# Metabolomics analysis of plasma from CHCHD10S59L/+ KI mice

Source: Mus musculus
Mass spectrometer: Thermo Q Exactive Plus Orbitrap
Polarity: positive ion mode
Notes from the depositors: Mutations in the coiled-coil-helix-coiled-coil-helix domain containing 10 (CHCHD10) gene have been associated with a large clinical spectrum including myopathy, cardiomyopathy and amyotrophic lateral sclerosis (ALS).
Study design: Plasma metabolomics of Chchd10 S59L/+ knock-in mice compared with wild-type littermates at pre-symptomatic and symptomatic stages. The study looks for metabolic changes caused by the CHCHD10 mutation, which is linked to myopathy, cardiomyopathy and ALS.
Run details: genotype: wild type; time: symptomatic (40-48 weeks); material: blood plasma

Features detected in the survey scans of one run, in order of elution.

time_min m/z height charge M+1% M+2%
7.48 746.535 3.7e5 1 37 -
7.48 535.329 3.7e5 1 36 -
7.49 246.171 2.3e6 - - -
7.49 61.041 5.1e5 - - -
7.50 247.174 3.3e5 - - -
7.51 817.581 2.2e6 - - -
7.52 748.515 3.9e5 1 46 -
7.53 86.061 5.8e5 - - -
7.53 804.578 4.8e5 - - -
7.54 112.896 2.9e5 - - -
7.54 827.531 2.9e5 - - -
7.55 321.218 5.7e5 1 25 -
7.55 73.085 1.2e6 - - -
7.56 826.528 6.1e5 - - -
7.56 482.325 3.5e5 1 29 -
7.56 804.541 1.5e6 1 46 -
7.56 650.478 8.8e5 1 37 9
7.56 273.218 7.5e5 - - -
7.56 583.354 4.5e5 - - -
7.56 162.050 3.5e5 - - -
7.57 119.090 1.4e6 - - -
7.57 750.604 4.7e5 1 43 -
7.58 802.526 8.3e5 - - -
7.58 386.779 5.4e5 2 44 -
7.58 842.524 4.6e5 1 45 -
7.58 813.549 1.2e6 - - -
7.58 621.310 3.8e5 - - -
7.58 852.544 3.8e5 1 40 -
7.58 674.478 2.9e5 1 42 12
7.59 404.298 6.6e5 2 44 -
7.59 61.041 5.0e5 - - -
7.60 812.545 2.3e6 - - -
7.60 806.555 6.6e5 1 50 -
7.60 112.076 4.7e5 - - -
7.60 86.097 3.1e5 - - -
7.61 856.574 4.9e5 1 59 -
7.61 803.529 4.1e5 - - -
7.61 534.274 3.1e5 - - -
7.62 496.318 4.6e5 - - -
7.62 518.300 3.2e5 1 40 -
7.64 720.484 7.6e5 1 42 9
7.65 154.098 6.3e5 1 9 -
7.65 567.239 2.3e6 1 31 6
7.65 114.092 4.9e5 - - -
7.65 712.457 4.0e5 1 45 -
7.65 746.499 9.0e5 1 46 12
7.66 86.097 1.1e6 1 6 -
7.66 76.077 6.0e5 - - -
7.66 61.041 5.0e5 - - -
7.69 714.473 7.9e5 1 39 -
7.69 732.484 9.1e5 1 42 -
7.69 380.257 4.1e5 1 20 -
7.69 159.077 1.6e6 1 9 -
7.70 786.604 3.6e5 1 44 -
7.71 622.446 8.7e5 1 36 9
7.71 692.452 6.3e5 1 44 13
7.71 131.082 9.6e5 - - -
7.71 834.588 5.5e5 1 61 13
7.73 716.488 6.9e5 - - -
7.74 717.492 2.9e5 - - -
7.75 462.334 1.1e6 1 29 5
7.75 758.572 1.0e6 1 39 -
7.75 786.604 6.7e5 1 51 18
7.75 760.587 5.3e5 1 44 -
7.75 112.076 5.2e5 - - -
7.75 782.572 2.9e5 1 41 -
7.75 484.316 9.4e5 1 32 5
7.75 500.290 5.1e5 1 30 -
7.75 702.473 4.8e5 1 40 -
7.75 730.468 4.3e5 1 44 -
7.76 708.483 2.0e6 1 42 9
7.76 828.543 1.7e6 1 47 -
7.76 734.499 4.4e5 1 44 -
7.77 186.957 3.1e5 - - -
7.78 704.488 1.3e6 1 43 -
7.78 728.488 4.6e5 1 46 -
7.79 134.118 1.1e6 - - -
7.80 730.503 2.9e5 - - -
7.81 223.989 4.5e5 - - -
7.81 718.468 1.4e6 1 49 -
7.81 374.281 7.1e5 1 25 -
7.81 844.538 3.0e5 1 50 -
7.83 678.437 6.4e5 1 41 -
7.84 86.061 5.9e5 - - -
7.84 172.095 3.0e5 - - -
7.85 704.452 1.7e6 1 40 -
7.85 686.442 1.1e6 1 42 -
7.85 567.239 7.7e5 1 31 6
7.85 744.484 3.7e5 1 52 27
7.85 150.078 3.7e5 - - -
7.85 200.090 2.8e5 - - -
7.86 112.076 5.3e5 - - -
7.87 240.102 1.0e6 1 17 -
7.87 806.557 1.1e6 1 43 14
7.87 758.573 6.1e5 1 49 -
7.87 786.604 4.8e5 1 54 -
7.87 760.587 3.5e5 - - -
7.90 688.457 1.1e6 1 42 -
7.90 382.308 6.6e5 1 24 -
7.91 123.056 3.1e5 - - -
